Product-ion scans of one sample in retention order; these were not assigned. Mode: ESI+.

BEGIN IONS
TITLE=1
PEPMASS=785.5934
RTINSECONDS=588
184.0728 8
185.0769 1
467.4091 9
493.4252 13
495.4382 3
521.4589 4
523.4721 2
549.4863 3
577.5181 11
743.6182 1
750.6541 2
766.5296 1
766.6274 1
766.6914 40
785.6017 100
END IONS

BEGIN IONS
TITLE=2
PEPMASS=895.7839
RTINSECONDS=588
261.2213 4
263.2370 2
337.2741 3
596.4742 3
597.4877 52
598.4910 100
599.5028 32
600.5060 63
602.5215 2
785.6007 3
860.7192 8
878.7319 73
892.9248 5
END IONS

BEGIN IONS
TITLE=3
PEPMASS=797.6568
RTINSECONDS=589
493.4262 7
495.4403 15
519.4394 16
521.4552 12
547.4693 10
549.4894 4
575.5012 14
577.5190 2
603.5361 2
792.7087 44
795.1512 1
797.6630 100
END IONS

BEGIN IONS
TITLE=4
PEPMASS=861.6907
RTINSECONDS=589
59.0643 8
393.0378 2
519.4414 24
521.4570 40
545.4545 4
547.4705 72
573.4861 29
575.5048 14
577.5165 1
601.5193 18
650.5190 3
650.5693 1
657.1753 2
774.5135 3
783.5827 2
801.6883 2
801.7170 4
815.6709 2
818.7305 39
833.1960 5
833.5891 24
833.6747 2
833.7365 35
834.1889 3
861.7006 100
END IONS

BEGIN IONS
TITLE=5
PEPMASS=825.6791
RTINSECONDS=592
543.4386 2
569.4539 2
570.4615 2
731.6525 5
822.0842 2
823.0710 2
823.6786 75
825.6866 100
END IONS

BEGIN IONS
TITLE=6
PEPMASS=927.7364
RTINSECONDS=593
597.4897 2
623.5020 3
625.5161 1
647.5015 2
909.7249 1
918.7565 10
923.7125 62
927.7421 100
END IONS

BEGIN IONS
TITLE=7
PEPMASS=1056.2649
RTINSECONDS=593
221.0842 4
239.0965 2
281.0511 4
295.1047 3
299.0616 6
341.0196 2
355.0704 22
356.0695 5
357.0679 4
359.0301 3
415.0359 2
429.0886 13
431.0908 3
503.1077 9
577.1268 3
623.5020 9
647.5025 4
944.7637 3
968.6891 2
968.7711 23
973.7271 59
1039.2627 3
1052.9586 2
1053.9186 11
1054.2971 100
END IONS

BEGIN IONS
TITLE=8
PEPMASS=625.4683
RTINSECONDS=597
285.1703 7
303.1780 6
337.2740 8
573.4882 100
623.5029 86
625.4633 46
END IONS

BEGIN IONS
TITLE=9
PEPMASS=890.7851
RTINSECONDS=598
575.5013 15
577.5172 21
591.4985 4
599.5022 7
600.5037 3
603.5319 5
605.5093 5
617.5121 6
875.7083 9
880.7422 91
885.6774 16
885.7526 100
890.7797 85
END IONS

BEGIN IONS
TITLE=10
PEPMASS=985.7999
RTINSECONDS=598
203.1797 3
263.2390 3
269.2260 4
287.2374 4
337.2761 12
339.2899 4
573.4860 46
575.5027 9
597.4901 5
599.5036 100
601.5208 13
621.4891 10
623.5002 57
625.5195 11
639.4951 2
649.5201 16
792.1937 3
885.7311 3
900.7181 7
902.7319 4
903.7345 50
920.7703 78
925.7315 4
927.7461 2
941.7258 2
985.7871 37
END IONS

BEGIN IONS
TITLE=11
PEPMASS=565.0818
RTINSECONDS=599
195.0357 24
268.9503 2
310.9960 4
329.0074 12
371.0548 100
565.0819 6
END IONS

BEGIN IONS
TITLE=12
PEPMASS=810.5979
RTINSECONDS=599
184.0735 22
195.0364 16
268.9505 3
310.9988 4
329.0090 10
353.0421 2
371.0548 73
565.0827 4
616.1763 34
810.5995 100
END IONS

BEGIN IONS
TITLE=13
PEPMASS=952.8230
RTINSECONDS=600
325.2121 3
577.5226 4
578.5240 6
639.4918 5
758.5721 4
925.7249 23
934.8572 3
937.7991 100
941.7012 73
941.8014 26
949.7391 4
END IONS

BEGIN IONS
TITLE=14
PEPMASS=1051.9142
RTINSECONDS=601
184.0735 14
769.6635 1
795.6750 1
876.7169 6
901.7256 5
903.7317 3
937.7997 2
941.6989 1
944.8054 1
952.7432 36
961.6930 9
961.7981 38
1033.9216 9
1051.9164 100
END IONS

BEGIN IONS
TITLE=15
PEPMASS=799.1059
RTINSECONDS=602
217.0181 35
411.0458 77
495.4404 33
521.4554 72
523.4730 42
549.4880 61
551.5012 7
577.5172 23
587.0610 6
605.0735 27
781.0739 2
794.7230 100
799.1044 12
END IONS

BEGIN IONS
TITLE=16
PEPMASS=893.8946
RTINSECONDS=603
233.1910 2
313.2730 2
521.4556 2
523.4685 17
545.4523 19
547.4721 3
549.4866 4
571.4724 28
573.4860 3
575.5006 11
577.5179 83
599.5016 4
827.7121 5
844.7373 100
END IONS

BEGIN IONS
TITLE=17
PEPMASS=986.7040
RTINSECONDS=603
623.5013 3
625.5226 6
649.5186 7
901.7242 34
946.7686 3
953.7540 3
970.7813 46
978.7540 100
978.8480 22
986.6982 39
END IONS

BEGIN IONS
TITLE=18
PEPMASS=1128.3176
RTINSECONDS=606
184.0735 5
355.0704 7
429.0893 8
503.1055 3
647.5058 4
951.7400 100
1077.9304 38
1111.2876 3
1128.3131 78
END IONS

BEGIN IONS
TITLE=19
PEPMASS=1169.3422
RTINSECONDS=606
239.0947 2
281.0545 2
299.0630 5
355.0692 13
359.0284 2
415.0408 2
429.0912 13
503.1112 4
647.5108 2
951.7424 74
1077.9327 23
1111.2887 3
1127.9536 3
1128.3143 100
1169.3419 6
END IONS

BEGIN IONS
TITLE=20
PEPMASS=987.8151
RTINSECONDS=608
877.7225 37
887.7789 100
902.7274 27
927.7413 14
929.7476 9
987.8123 34
END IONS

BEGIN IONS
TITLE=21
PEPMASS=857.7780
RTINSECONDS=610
525.4675 2
543.4788 3
573.4869 4
575.4984 4
577.5128 3
599.5045 16
600.5024 4
601.5114 7
837.7299 5
839.7414 3
855.7429 100
END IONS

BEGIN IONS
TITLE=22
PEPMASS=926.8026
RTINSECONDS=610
578.5121 2
603.5234 4
604.5258 3
903.7397 41
909.7698 3
913.7968 100
926.8051 74
END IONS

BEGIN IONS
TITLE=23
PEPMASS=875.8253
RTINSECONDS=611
263.2368 3
573.4883 4
574.4899 18
575.4966 45
576.5036 85
577.5102 100
578.5143 90
579.5250 15
580.5246 14
599.5038 6
600.5059 26
601.5103 63
602.5163 70
603.5252 29
604.5289 26
840.7417 7
857.7476 4
858.7543 76
873.0081 6
END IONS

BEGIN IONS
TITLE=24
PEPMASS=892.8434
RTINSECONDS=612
599.5037 15
601.5189 3
863.7506 4
881.7578 100
892.8477 14
END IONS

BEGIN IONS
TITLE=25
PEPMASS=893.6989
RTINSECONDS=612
264.2688 6
577.5196 6
599.5066 9
601.5135 3
612.6152 6
863.7422 3
881.7606 100
893.7012 87
END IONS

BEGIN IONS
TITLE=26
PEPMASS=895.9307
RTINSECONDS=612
264.2685 4
577.5207 4
578.5229 2
612.6088 3
613.6148 2
881.7596 52
892.7336 4
892.8441 20
893.6982 100
893.8525 9
END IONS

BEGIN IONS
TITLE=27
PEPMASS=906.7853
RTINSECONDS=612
263.2368 4
265.2528 3
337.2737 3
339.2899 4
575.5026 7
576.5070 4
599.5016 63
601.5173 100
603.5319 8
624.5028 2
625.5103 3
627.5271 4
881.7565 9
903.8839 3
END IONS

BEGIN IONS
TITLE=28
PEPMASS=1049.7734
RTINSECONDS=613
195.0355 19
339.2892 7
625.5178 31
627.5331 6
649.5208 5
651.5358 29
673.5181 7
954.7572 2
955.7724 8
972.8024 100
1049.7639 17
END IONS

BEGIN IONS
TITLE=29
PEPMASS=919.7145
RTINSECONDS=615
561.4875 2
563.5027 4
575.5031 3
587.5046 3
589.5179 22
601.5171 3
603.5347 5
611.5029 6
613.5146 2
623.5038 2
625.5199 4
637.5168 2
860.7676 3
893.7585 5
910.7857 66
919.7159 100
END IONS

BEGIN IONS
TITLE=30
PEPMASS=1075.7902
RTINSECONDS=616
195.0359 14
892.7440 4
953.7558 32
968.8337 9
977.7597 100
1075.7819 13
END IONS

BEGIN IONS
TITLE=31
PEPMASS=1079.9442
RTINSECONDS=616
184.0733 13
195.0357 1
795.6724 2
797.6909 2
892.7446 1
953.7513 4
968.8308 1
977.7564 15
1061.9497 2
1075.7896 3
1075.9192 2
1076.5327 1
1079.9454 100
END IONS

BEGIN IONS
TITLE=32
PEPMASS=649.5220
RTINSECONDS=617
264.2692 5
523.4773 4
549.4872 100
630.5438 5
630.5737 2
630.6152 13
649.5184 41
END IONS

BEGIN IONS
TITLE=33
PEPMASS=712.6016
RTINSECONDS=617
161.1324 2
264.2704 5
367.3373 6
369.3524 34
523.4700 4
549.4889 100
630.5469 6
630.6138 14
649.5177 55
712.6057 11
END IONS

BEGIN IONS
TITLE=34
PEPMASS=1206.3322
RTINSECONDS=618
299.0603 2
355.0703 5
429.0908 7
503.1076 4
647.4963 2
929.7589 100
1202.3323 51
1206.3320 31
END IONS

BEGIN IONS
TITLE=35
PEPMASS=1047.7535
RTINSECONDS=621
603.5342 4
625.5159 3
853.7190 20
880.7405 50
903.7381 8
907.7733 60
938.7180 5
938.7919 4
938.8235 3
965.7210 13
965.7539 3
965.8267 100
1047.7511 8
END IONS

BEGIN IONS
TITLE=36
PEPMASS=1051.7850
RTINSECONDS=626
195.0355 16
674.5206 3
956.7769 100
1051.7837 15
END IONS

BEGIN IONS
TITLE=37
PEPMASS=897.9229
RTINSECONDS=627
265.2543 2
575.5006 4
589.5189 100
591.5328 11
601.5174 9
603.5347 51
615.5350 2
617.5496 4
871.7714 3
888.7996 19
END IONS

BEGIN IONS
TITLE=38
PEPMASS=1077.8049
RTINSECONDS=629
195.0361 18
976.8295 9
982.7931 100
1077.8059 18
END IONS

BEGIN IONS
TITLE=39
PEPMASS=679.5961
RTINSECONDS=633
239.2337 3
311.2577 4
381.3447 2
382.3544 5
551.5020 100
653.5508 30
679.5973 17
END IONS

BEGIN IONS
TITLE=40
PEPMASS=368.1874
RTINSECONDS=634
102.0892 4
145.0994 5
147.1172 23
161.1309 10
187.1444 3
223.8864 8
243.2096 100
307.9831 14
END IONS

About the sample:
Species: Mus musculus
Method: QTOF positive mode
Treatment: western diet (maternal)
Material: plasma
Time: 10.3 months of age
Study: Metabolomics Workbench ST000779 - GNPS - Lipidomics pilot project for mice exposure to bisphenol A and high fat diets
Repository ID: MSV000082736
